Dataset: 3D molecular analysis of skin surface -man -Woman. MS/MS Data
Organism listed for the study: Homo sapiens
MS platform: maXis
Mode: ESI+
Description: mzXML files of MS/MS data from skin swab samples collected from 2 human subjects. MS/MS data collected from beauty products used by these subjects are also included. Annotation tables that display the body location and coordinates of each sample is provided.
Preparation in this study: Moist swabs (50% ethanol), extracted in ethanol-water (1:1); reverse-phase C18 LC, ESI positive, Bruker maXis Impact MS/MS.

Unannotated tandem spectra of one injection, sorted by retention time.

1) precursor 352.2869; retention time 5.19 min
idx mz Abundance
1 117.072 1.00
2 212.040 1.00
3 207.140 0.94
4 306.160 0.91
5 223.202 0.86
6 313.290 0.86
7 171.121 0.83
8 264.953 0.83
9 130.999 0.73
10 115.057 0.67
11 264.125 0.66
12 335.192 0.66
13 172.111 0.64
14 280.228 0.64
15 257.937 0.59
16 253.181 0.52
17 218.192 0.39
18 306.222 0.14

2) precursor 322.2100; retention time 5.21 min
idx mz Abundance
1 319.699 1.00
2 314.170 0.73
3 320.191 0.68
4 260.975 0.64
5 311.137 0.59
6 131.004 0.54
7 265.021 0.52
8 209.089 0.51
9 155.066 0.50
10 282.939 0.50
11 212.931 0.49
12 283.268 0.48
13 162.149 0.47
14 279.223 0.46
15 277.109 0.44
16 202.952 0.43
17 234.035 0.36
18 129.988 0.34

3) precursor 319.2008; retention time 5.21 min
idx mz Abundance
1 302.280 1.00
2 317.122 0.84
3 164.971 0.68
4 282.233 0.68
5 277.934 0.63
6 162.134 0.62
7 232.110 0.62
8 111.042 0.60
9 301.239 0.60
10 317.211 0.60
11 277.026 0.57
12 245.216 0.56
13 277.182 0.56
14 274.222 0.54
15 303.145 0.54
16 249.148 0.53
17 281.141 0.53
18 265.751 0.49

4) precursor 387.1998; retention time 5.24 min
idx mz Abundance
1 175.017 1.00
2 155.043 0.85
3 299.095 0.79
4 186.961 0.74
5 271.907 0.73
6 147.117 0.71
7 198.036 0.71
8 105.063 0.69
9 103.037 0.63
10 129.920 0.58
11 140.143 0.58
12 332.135 0.58
13 385.263 0.58
14 329.237 0.55
15 381.058 0.53
16 313.321 0.50
17 259.066 0.48
18 338.186 0.48

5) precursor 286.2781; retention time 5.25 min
idx mz Abundance
1 268.263 1.00
2 269.265 0.29
3 250.252 0.14
4 270.272 0.09
5 251.249 0.07
6 238.258 0.07
7 193.999 0.06
8 242.103 0.05
9 115.077 0.05
10 239.251 0.04
11 113.026 0.04
12 133.023 0.04
13 196.976 0.04
14 121.098 0.04
15 125.096 0.04
16 107.081 0.04
17 200.214 0.04
18 215.058 0.04

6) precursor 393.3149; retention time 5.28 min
idx mz Abundance
1 393.310 1.00
2 149.022 0.28
3 263.242 0.15
4 186.982 0.11
5 355.190 0.11
6 269.268 0.09
7 168.039 0.09
8 306.170 0.09
9 251.048 0.08
10 391.314 0.07
11 150.022 0.07
12 265.131 0.07
13 276.116 0.07
14 288.978 0.07
15 105.071 0.07
16 252.074 0.07
17 373.306 0.06
18 143.105 0.06

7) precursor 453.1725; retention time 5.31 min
idx mz Abundance
1 453.168 1.00
2 191.091 0.10
3 337.019 0.08
4 341.229 0.08
5 371.183 0.08
6 199.002 0.08
7 409.255 0.08
8 413.270 0.08
9 269.712 0.07
10 335.217 0.07
11 451.216 0.07
12 111.044 0.07
13 346.394 0.07
14 189.042 0.06
15 296.197 0.06
16 349.344 0.06
17 386.851 0.06
18 391.211 0.06

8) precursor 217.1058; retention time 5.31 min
idx mz Abundance
1 217.103 1.00
2 215.096 0.15
3 194.814 0.14
4 199.028 0.14
5 174.786 0.12
6 175.012 0.12
7 104.108 0.10

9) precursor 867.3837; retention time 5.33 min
idx mz Abundance
1 453.168 1.00
2 456.178 0.14
3 454.173 0.14
4 422.997 0.10
5 340.916 0.10
6 747.054 0.10
7 129.102 0.10
8 455.178 0.10
9 782.912 0.09
10 128.950 0.08
11 271.955 0.08
12 464.104 0.08
13 127.992 0.08
14 634.958 0.08
15 129.983 0.08
16 309.104 0.08
17 521.175 0.08
18 863.440 0.08

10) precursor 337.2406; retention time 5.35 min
idx mz Abundance
1 337.236 1.00
2 276.234 0.09
3 112.994 0.08
4 335.235 0.07
5 296.271 0.07
6 299.231 0.07
7 305.869 0.06
8 335.212 0.06
9 244.996 0.06
10 276.052 0.06
11 301.891 0.06
12 335.318 0.06
13 160.907 0.06
14 222.129 0.06
15 153.091 0.06
16 289.177 0.06
17 127.008 0.05
18 226.864 0.05

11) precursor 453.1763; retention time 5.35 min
idx mz Abundance
1 413.260 1.00
2 450.969 0.85
3 425.164 0.66
4 451.262 0.65
5 249.153 0.61
6 114.090 0.59
7 414.179 0.59
8 328.128 0.53
9 413.180 0.53
10 436.310 0.53
11 247.904 0.52
12 389.174 0.51
13 415.269 0.51
14 156.120 0.49
15 235.079 0.49
16 249.932 0.49
17 151.944 0.48
18 237.226 0.48

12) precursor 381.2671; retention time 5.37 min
idx mz Abundance
1 381.262 1.00
2 282.987 0.18
3 335.685 0.18
4 319.217 0.15
5 297.107 0.14
6 251.126 0.14
7 232.997 0.13
8 189.162 0.13
9 333.058 0.12
10 237.109 0.12
11 320.014 0.12
12 339.256 0.11
13 313.209 0.11
14 143.109 0.09
15 222.924 0.09
16 343.178 0.09
17 339.205 0.08

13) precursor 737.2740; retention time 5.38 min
idx mz Abundance
1 145.031 1.00
2 429.198 0.88
3 379.116 0.85
4 397.214 0.83
5 554.997 0.72
6 577.252 0.72
7 505.302 0.70
8 155.149 0.68
9 228.966 0.68
10 275.080 0.68
11 355.124 0.67
12 441.052 0.67
13 565.121 0.65
14 452.165 0.63
15 640.332 0.63
16 435.279 0.62
17 733.410 0.62
18 359.954 0.60

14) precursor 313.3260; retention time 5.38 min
idx mz Abundance
1 268.260 1.00
2 117.069 0.86
3 209.154 0.73
4 93.068 0.72
5 313.326 0.69
6 146.954 0.66
7 290.731 0.66
8 294.278 0.65
9 251.053 0.63
10 168.041 0.62
11 256.276 0.58
12 271.974 0.56
13 299.196 0.56
14 175.022 0.55
15 287.848 0.52
16 175.148 0.51
17 279.221 0.41
18 237.112 0.38

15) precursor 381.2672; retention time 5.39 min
idx mz Abundance
1 331.233 1.00
2 335.211 0.98
3 165.113 0.94
4 280.225 0.91
5 299.150 0.89
6 149.128 0.85
7 129.049 0.79
8 324.116 0.77
9 111.039 0.74
10 231.048 0.68
11 291.736 0.60
12 379.274 0.38
13 367.692 0.36
14 361.726 0.30
15 283.861 0.28
16 247.114 0.21
17 229.839 0.13

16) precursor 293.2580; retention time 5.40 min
idx mz Abundance
1 160.135 1.00
2 291.189 0.87
3 273.218 0.85
4 274.832 0.63
5 113.086 0.56
6 142.127 0.56
7 263.143 0.49
8 291.040 0.47
9 161.140 0.45
10 161.161 0.43
11 237.299 0.41
12 88.984 0.40
13 275.918 0.39
14 250.904 0.35
15 274.222 0.34
16 205.082 0.32
17 245.971 0.32

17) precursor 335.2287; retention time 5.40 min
idx mz Abundance
1 269.237 1.00
2 149.899 0.98
3 333.207 0.98
4 278.011 0.94
5 155.885 0.92
6 259.868 0.83
7 205.082 0.81
8 319.964 0.81
9 277.172 0.73
10 245.871 0.71
11 244.989 0.67
12 172.120 0.65
13 316.917 0.44
14 221.086 0.38
15 196.982 0.31

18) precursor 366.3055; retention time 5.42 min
idx mz Abundance
1 338.768 1.00
2 356.248 0.95
3 188.972 0.86
4 330.987 0.83
5 189.145 0.74
6 235.106 0.74
7 249.152 0.72
8 364.334 0.71
9 186.875 0.67
10 364.213 0.66
11 236.888 0.64
12 350.175 0.64
13 357.748 0.64
14 131.003 0.62
15 307.132 0.59
16 361.140 0.53
17 321.114 0.50
18 319.910 0.45

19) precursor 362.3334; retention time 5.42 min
idx mz Abundance
1 344.312 1.00
2 221.044 0.39
3 342.330 0.37
4 326.309 0.37
5 297.295 0.28
6 303.298 0.28
7 301.150 0.26
8 345.326 0.26
9 244.992 0.24
10 320.814 0.24
11 269.070 0.23
12 341.013 0.23
13 360.214 0.20
14 108.079 0.19
15 114.954 0.19
16 297.061 0.19
17 345.141 0.19
18 346.128 0.19

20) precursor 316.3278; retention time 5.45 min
idx mz Abundance
1 111.978 1.00
2 166.091 1.00
3 150.060 0.89
4 119.017 0.82
5 232.954 0.82
6 101.948 0.81
7 207.172 0.70
8 236.211 0.63
9 266.946 0.63
10 192.156 0.61
11 278.266 0.61
12 106.002 0.60
13 115.952 0.60
14 280.228 0.60
15 223.048 0.54
16 314.313 0.53
17 242.947 0.46
18 116.959 0.33

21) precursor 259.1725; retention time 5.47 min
idx mz Abundance
1 125.130 1.00
2 188.057 0.91
3 166.984 0.84
4 190.005 0.84
5 223.048 0.83
6 257.150 0.79
7 257.100 0.76
8 168.978 0.69
9 172.114 0.66
10 143.075 0.64
11 98.973 0.59

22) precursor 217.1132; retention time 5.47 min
idx mz Abundance
1 214.826 1.00
2 116.104 0.83
3 179.080 0.83
4 109.104 0.81
5 211.997 0.80
6 176.015 0.75
7 147.075 0.73
8 215.088 0.72
9 178.014 0.67
10 193.000 0.62
11 188.177 0.50
12 215.173 0.47
13 124.990 0.39
14 198.101 0.39
15 91.120 0.17

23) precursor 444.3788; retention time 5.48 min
idx mz Abundance
1 418.179 1.00
2 149.099 0.88
3 429.262 0.86
4 353.007 0.78
5 349.353 0.76
6 226.087 0.74
7 288.191 0.71
8 314.968 0.71
9 140.070 0.67
10 425.299 0.67
11 388.980 0.66
12 185.043 0.64
13 235.160 0.64
14 442.342 0.60
15 173.071 0.59
16 198.961 0.57
17 429.097 0.57
18 442.815 0.57

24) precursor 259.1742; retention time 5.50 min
idx mz Abundance
1 135.120 1.00
2 97.076 0.86
3 101.060 0.85
4 257.101 0.78
5 257.250 0.73
6 154.871 0.71
7 257.173 0.64
8 118.070 0.59
9 257.311 0.59
10 240.987 0.54
11 219.110 0.49
12 221.781 0.42
13 163.066 0.39
14 249.726 0.10

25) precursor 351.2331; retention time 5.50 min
idx mz Abundance
1 311.123 1.00
2 143.082 0.89
3 349.155 0.86
4 213.007 0.82
5 349.234 0.81
6 320.102 0.77
7 237.120 0.75
8 267.095 0.70
9 227.171 0.67
10 312.307 0.67
11 311.158 0.65
12 349.196 0.61
13 349.267 0.61
14 291.997 0.60
15 275.115 0.58
16 202.995 0.56
17 249.962 0.54
18 268.336 0.51

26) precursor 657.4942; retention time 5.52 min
idx mz Abundance
1 233.174 1.00
2 175.132 0.83
3 291.219 0.69
4 117.091 0.66
5 349.257 0.62
6 232.158 0.26
7 91.956 0.25
8 276.153 0.24
9 129.101 0.24
10 175.095 0.22
11 267.164 0.22
12 316.980 0.22
13 408.292 0.22
14 107.084 0.21
15 151.034 0.21
16 292.224 0.20
17 546.221 0.20
18 157.121 0.20

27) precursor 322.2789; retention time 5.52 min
idx mz Abundance
1 267.743 1.00
2 205.192 0.90
3 154.091 0.84
4 284.293 0.78
5 263.130 0.70
6 263.265 0.68
7 113.128 0.62
8 307.257 0.58
9 188.128 0.38
10 259.040 0.32

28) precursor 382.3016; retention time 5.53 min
idx mz Abundance
1 359.719 1.00
2 204.976 0.98
3 366.251 0.95
4 214.998 0.93
5 295.192 0.91
6 235.197 0.89
7 322.759 0.88
8 305.220 0.84
9 361.200 0.84
10 193.125 0.80
11 136.116 0.77
12 280.031 0.77
13 343.129 0.73
14 352.229 0.71
15 137.107 0.70
16 380.265 0.70
17 369.192 0.68
18 321.238 0.59

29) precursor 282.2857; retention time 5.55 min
idx mz Abundance
1 161.980 1.00
2 252.292 0.91
3 173.155 0.87
4 221.032 0.87
5 179.051 0.83
6 149.145 0.81
7 155.838 0.80
8 264.264 0.80
9 223.060 0.78
10 169.203 0.74
11 166.083 0.69
12 177.163 0.69
13 172.135 0.67
14 197.902 0.65
15 211.207 0.65
16 245.200 0.65
17 265.264 0.63
18 165.988 0.59

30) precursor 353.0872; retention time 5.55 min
idx mz Abundance
1 351.222 1.00
2 351.300 0.41
3 320.376 0.33
4 329.182 0.30
5 312.131 0.28
6 333.213 0.28
7 194.102 0.28
8 287.064 0.28
9 331.301 0.26
10 226.943 0.24
11 295.188 0.24
12 313.285 0.23
13 311.128 0.21
14 334.125 0.17
15 267.160 0.12
16 277.198 0.11

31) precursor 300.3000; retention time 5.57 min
idx mz Abundance
1 282.279 1.00
2 252.269 0.24
3 117.088 0.20
4 257.253 0.19
5 184.937 0.15
6 255.132 0.15
7 282.327 0.15
8 213.157 0.14
9 258.257 0.14
10 298.726 0.14
11 133.101 0.13
12 282.053 0.13
13 284.299 0.13
14 166.052 0.13
15 283.282 0.12
16 179.992 0.12
17 265.251 0.11
18 173.155 0.11

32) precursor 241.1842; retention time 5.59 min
idx mz Abundance
1 187.124 1.00
2 199.118 0.87
3 170.086 0.84
4 173.079 0.82
5 194.121 0.80
6 169.073 0.71
7 146.975 0.58
8 112.876 0.36

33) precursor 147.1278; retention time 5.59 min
idx mz Abundance
1 103.955 1.00
2 131.964 0.88
3 104.050 0.87
4 131.061 0.82
5 120.107 0.79
6 141.139 0.79
7 105.953 0.78
8 133.961 0.78
9 120.122 0.70
10 131.002 0.70
11 129.984 0.66
12 132.070 0.60
13 110.095 0.58
14 104.004 0.30
15 108.034 0.24

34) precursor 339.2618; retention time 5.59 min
idx mz Abundance
1 337.104 1.00
2 183.994 0.15
3 186.002 0.12
4 272.931 0.10
5 248.116 0.10
6 337.232 0.09
7 275.075 0.09
8 279.249 0.08
9 311.801 0.08
10 305.133 0.07
11 228.023 0.07
12 299.177 0.07
13 337.172 0.06
14 337.311 0.06
15 335.388 0.04

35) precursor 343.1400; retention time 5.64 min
idx mz Abundance
1 341.260 1.00
2 323.122 0.64
3 300.164 0.44
4 198.792 0.41
5 323.266 0.39
6 97.103 0.34
7 277.280 0.34
8 304.004 0.32
9 224.050 0.29
10 297.256 0.28
11 327.301 0.27
12 281.244 0.25
13 301.186 0.25
14 341.199 0.21
15 341.107 0.19
16 153.169 0.05

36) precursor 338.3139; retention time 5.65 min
idx mz Abundance
1 299.169 1.00
2 256.057 0.48
3 301.169 0.46
4 321.212 0.46
5 148.111 0.43
6 311.744 0.43
7 135.011 0.39
8 300.193 0.37
9 141.160 0.36
10 90.977 0.35
11 159.005 0.35
12 243.030 0.32
13 264.898 0.32
14 332.207 0.32
15 151.009 0.31
16 321.152 0.31
17 107.049 0.31
18 197.999 0.31

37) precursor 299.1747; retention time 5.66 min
idx mz Abundance
1 257.245 1.00
2 284.298 0.82
3 266.162 0.64
4 270.078 0.62
5 234.184 0.59
6 167.094 0.56
7 282.054 0.55
8 173.047 0.53
9 240.270 0.53
10 297.242 0.53
11 254.287 0.52
12 266.282 0.52
13 258.281 0.49
14 269.872 0.48
15 281.159 0.45
16 205.021 0.41
17 282.246 0.38
18 265.919 0.37

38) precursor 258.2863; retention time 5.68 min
idx mz Abundance
1 256.297 1.00
2 240.269 0.47
3 217.877 0.30
4 251.177 0.25
5 253.855 0.24
6 112.993 0.23
7 200.237 0.23
8 240.153 0.23
9 77.961 0.23
10 185.850 0.23
11 189.004 0.23
12 200.989 0.23
13 229.058 0.23
14 243.750 0.23
15 175.142 0.22
16 114.915 0.21
17 117.088 0.21
18 215.146 0.21

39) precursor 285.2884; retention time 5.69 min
idx mz Abundance
1 81.919 1.00
2 245.143 0.93
3 137.130 0.85
4 193.993 0.85
5 267.033 0.81
6 278.979 0.78
7 226.933 0.74
8 237.117 0.72
9 283.156 0.72
10 157.963 0.70
11 215.204 0.65
12 283.189 0.63
13 224.163 0.61
14 179.135 0.59
15 244.985 0.57
16 283.220 0.56
17 171.102 0.48
18 230.820 0.28

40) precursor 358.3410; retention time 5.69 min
idx mz Abundance
1 322.305 1.00
2 194.126 0.37
3 341.324 0.31
4 292.353 0.28
5 315.295 0.28
6 340.318 0.26
7 200.093 0.25
8 323.313 0.24
9 276.880 0.23
10 319.187 0.23
11 324.240 0.23
12 356.273 0.22
13 303.276 0.20
14 215.099 0.19
15 264.163 0.19
16 233.117 0.18
17 323.288 0.18
18 338.360 0.17

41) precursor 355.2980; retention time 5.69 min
idx mz Abundance
1 311.140 1.00
2 274.738 0.96
3 331.300 0.94
4 337.080 0.92
5 313.218 0.91
6 353.222 0.87
7 234.178 0.85
8 100.072 0.83
9 322.314 0.81
10 119.084 0.77
11 220.919 0.68
12 320.300 0.66
13 337.267 0.66
14 292.336 0.57
15 276.268 0.55
16 340.321 0.55
17 353.133 0.47
18 134.999 0.41

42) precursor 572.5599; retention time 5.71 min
idx mz Abundance
1 526.501 1.00
2 343.138 0.44
3 258.777 0.39
4 543.505 0.35
5 300.127 0.33
6 527.005 0.31
7 480.954 0.30
8 541.167 0.29
9 467.005 0.28
10 380.862 0.28
11 569.362 0.27
12 480.858 0.26
13 431.250 0.25
14 569.828 0.25
15 242.103 0.24
16 277.161 0.24
17 512.966 0.24
18 397.009 0.23

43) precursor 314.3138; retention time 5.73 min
idx mz Abundance
1 296.293 1.00
2 297.301 0.48
3 221.038 0.28
4 275.114 0.28
5 153.089 0.26
6 153.131 0.26
7 247.028 0.24
8 135.001 0.23
9 281.133 0.23
10 198.164 0.22
11 149.057 0.22
12 226.274 0.22
13 254.035 0.22
14 268.263 0.20
15 210.010 0.19
16 266.282 0.19
17 208.000 0.17
18 253.056 0.16

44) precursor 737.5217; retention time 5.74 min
idx mz Abundance
1 147.042 1.00
2 636.199 0.96
3 714.404 0.93
4 586.235 0.81
5 163.078 0.77
6 465.316 0.75
7 332.206 0.70
8 681.369 0.70
9 699.301 0.70
10 389.280 0.68
11 697.066 0.68
12 282.055 0.67
13 616.401 0.67
14 646.620 0.67
15 535.967 0.65
16 530.939 0.63
17 648.276 0.63
18 309.124 0.61

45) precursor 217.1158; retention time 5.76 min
idx mz Abundance
1 215.090 1.00
2 155.008 0.93
3 115.896 0.82
4 112.997 0.39
5 195.170 0.32

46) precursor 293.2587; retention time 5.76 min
idx mz Abundance
1 160.134 1.00
2 212.970 0.34
3 201.113 0.32
4 141.107 0.31
5 273.812 0.30
6 275.193 0.30
7 84.981 0.28
8 161.150 0.28
9 142.140 0.27
10 112.108 0.27
11 273.212 0.27
12 183.047 0.26
13 223.065 0.25
14 203.865 0.24
15 291.204 0.24
16 291.156 0.22
17 142.121 0.21
18 225.114 0.19

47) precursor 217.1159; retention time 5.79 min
idx mz Abundance
1 139.113 1.00
2 159.970 0.98
3 207.131 0.90
4 134.842 0.88
5 91.938 0.86
6 81.875 0.62
7 134.020 0.48

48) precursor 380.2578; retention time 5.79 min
idx mz Abundance
1 378.678 1.00
2 369.278 0.85
3 378.334 0.82
4 239.019 0.80
5 342.338 0.80
6 242.019 0.75
7 263.206 0.75
8 280.180 0.71
9 111.038 0.69
10 244.169 0.67
11 315.227 0.67
12 343.126 0.67
13 268.954 0.65
14 313.220 0.65
15 205.071 0.62
16 301.247 0.60
17 185.134 0.58
18 338.183 0.55

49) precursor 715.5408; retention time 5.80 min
idx mz Abundance
1 117.090 1.00
2 291.220 0.52
3 115.083 0.49
4 199.834 0.48
5 349.256 0.47
6 257.977 0.46
7 512.470 0.42
8 581.417 0.40
9 695.417 0.40
10 713.441 0.39
11 325.304 0.37
12 635.195 0.36
13 407.304 0.34
14 233.176 0.33
15 215.166 0.33
16 485.142 0.33
17 173.117 0.32
18 308.907 0.32

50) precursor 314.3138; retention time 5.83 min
idx mz Abundance
1 296.293 1.00
2 87.949 0.39
3 294.225 0.39
4 198.994 0.37
5 215.145 0.37
6 131.011 0.36
7 221.031 0.36
8 229.973 0.36
9 298.288 0.35
10 236.234 0.32
11 296.333 0.30
12 297.315 0.30
13 314.316 0.30
14 267.289 0.29
15 97.063 0.29
16 297.286 0.26
17 310.935 0.26
18 177.207 0.25

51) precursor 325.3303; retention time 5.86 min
idx mz Abundance
1 285.277 1.00
2 281.295 0.87
3 267.255 0.84
4 141.112 0.73
5 253.224 0.58
6 95.086 0.55
7 311.083 0.55
8 147.931 0.52
9 151.151 0.52
10 243.227 0.51
11 286.995 0.51
12 247.241 0.48
13 303.292 0.48
14 97.075 0.47
15 110.094 0.47
16 267.064 0.47
17 93.071 0.45
18 287.103 0.45

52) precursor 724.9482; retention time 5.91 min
idx mz Abundance
1 722.430 1.00
2 310.988 0.95
3 227.197 0.82
4 314.225 0.79
5 351.888 0.79
6 337.112 0.77
7 665.096 0.77
8 723.403 0.77
9 613.056 0.75
10 627.895 0.74
11 667.988 0.74
12 704.878 0.69
13 536.349 0.67
14 649.527 0.67
15 269.172 0.64
16 541.133 0.62
17 334.141 0.61
18 413.259 0.61

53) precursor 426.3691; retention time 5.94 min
idx mz Abundance
1 406.973 1.00
2 225.171 0.82
3 369.137 0.67
4 108.089 0.64
5 307.266 0.64
6 329.249 0.58
7 357.151 0.56
8 385.235 0.56
9 386.208 0.56
10 405.878 0.56
11 113.062 0.53
12 244.993 0.44
13 289.932 0.42
14 308.268 0.42
15 410.844 0.42
16 340.691 0.34
17 279.042 0.22
18 290.125 0.15

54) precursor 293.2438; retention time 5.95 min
idx mz Abundance
1 160.134 1.00
2 247.920 0.91
3 99.081 0.74
4 102.090 0.72
5 291.182 0.71
6 140.107 0.68
7 262.138 0.68
8 142.124 0.66
9 255.236 0.66
10 161.145 0.63
11 173.007 0.60
12 231.012 0.59
13 111.116 0.56
14 236.210 0.50
15 194.945 0.44
16 273.279 0.43
17 232.773 0.40
18 275.200 0.38

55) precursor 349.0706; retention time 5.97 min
idx mz Abundance
1 142.121 1.00
2 347.226 0.70
3 289.187 0.68
4 257.906 0.64
5 347.256 0.61
6 244.016 0.57
7 229.039 0.52
8 237.226 0.48
9 222.976 0.46
10 145.063 0.38
11 344.721 0.34

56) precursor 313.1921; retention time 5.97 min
idx mz Abundance
1 149.059 1.00
2 159.005 0.93
3 138.895 0.91
4 228.964 0.87
5 136.929 0.83
6 237.159 0.81
7 218.959 0.76
8 311.125 0.69
9 151.033 0.65
10 298.320 0.65
11 161.092 0.63
12 138.923 0.54
13 96.078 0.28
14 273.055 0.20
15 164.803 0.11

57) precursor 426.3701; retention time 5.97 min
idx mz Abundance
1 308.265 1.00
2 223.987 0.56
3 238.088 0.50
4 409.768 0.48
5 115.038 0.45
6 331.144 0.42
7 371.219 0.42
8 371.173 0.39
9 307.258 0.37
10 305.114 0.33
11 233.904 0.32
12 358.145 0.32
13 373.231 0.32
14 149.127 0.31
15 169.052 0.31
16 222.979 0.31
17 337.105 0.31
18 379.155 0.31

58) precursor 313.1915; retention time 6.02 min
idx mz Abundance
1 111.099 1.00
2 268.021 0.81
3 127.992 0.75
4 303.219 0.69
5 107.051 0.66
6 134.083 0.66
7 91.055 0.64
8 170.197 0.64
9 113.060 0.61
10 311.188 0.59
11 119.088 0.55
12 210.042 0.55
13 311.248 0.52
14 298.312 0.50
15 311.037 0.39
16 214.221 0.34
17 126.872 0.17

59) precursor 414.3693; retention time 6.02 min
idx mz Abundance
1 412.367 1.00
2 357.181 0.91
3 334.160 0.87
4 335.131 0.85
5 412.341 0.83
6 355.154 0.81
7 394.313 0.79
8 399.176 0.79
9 296.264 0.77
10 296.316 0.77
11 373.354 0.77
12 411.756 0.77
13 217.073 0.75
14 295.265 0.75
15 317.212 0.74
16 411.187 0.74
17 412.359 0.74
18 142.938 0.70

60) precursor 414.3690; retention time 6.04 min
idx mz Abundance
1 295.264 1.00
2 357.147 0.81
3 402.714 0.66
4 266.139 0.64
5 296.266 0.64
6 319.310 0.56
7 373.696 0.56
8 400.851 0.55
9 295.299 0.53
10 371.173 0.52
11 358.145 0.51
12 290.963 0.49
13 356.161 0.49
14 412.823 0.49
15 309.180 0.47
16 324.253 0.47
17 340.140 0.47
18 355.153 0.47
